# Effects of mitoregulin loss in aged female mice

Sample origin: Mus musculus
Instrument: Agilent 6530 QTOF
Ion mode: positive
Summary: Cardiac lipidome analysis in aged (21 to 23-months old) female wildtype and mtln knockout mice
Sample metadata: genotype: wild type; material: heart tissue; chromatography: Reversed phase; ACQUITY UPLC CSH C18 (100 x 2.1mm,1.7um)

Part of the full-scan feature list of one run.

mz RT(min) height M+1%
1359.244 15.34 2.8e3 109
252.228 15.34 2.7e3 -
1505.348 15.52 2.7e3 119
1573.416 15.61 4.9e3 128
284.177 15.66 1.8e3 -
107.967 15.75 3.1e3 -
317.324 15.86 2.6e3 -
492.405 16.07 3.2e3 -
478.390 16.09 3.8e3 -
392.291 16.31 1.7e3 -
288.290 16.42 2.1e4 -
358.368 16.50 2.4e3 -
549.507 16.57 3.8e3 -
391.285 16.59 4.5e3 -
388.255 16.67 2.7e3 -
284.178 16.88 1.6e3 -
326.254 16.89 2.3e3 -
132.139 17.00 2.8e3 -
548.504 17.02 9.0e3 -
487.393 17.02 2.0e3 -
289.116 17.07 2.0e3 -
228.105 17.08 3.3e3 -
266.243 17.08 2.1e3 -
316.321 17.15 1.0e4 -
226.212 17.26 2.1e3 -
680.482 17.27 2.5e3 -
501.409 17.29 3.4e3 -
751.563 17.31 2.8e3 -
240.228 17.33 1.9e3 -
332.164 17.34 3.1e3 -
529.441 17.36 2.7e3 -
213.190 17.39 2.0e3 -
239.224 17.40 9.9e3 -
216.922 17.42 2.2e3 -
330.335 17.44 2.8e3 -
331.161 17.46 2.0e4 -
104.134 17.46 7.7e3 -
515.425 17.46 3.6e3 -
663.455 17.47 2.1e3 -
227.206 17.57 4.4e3 -
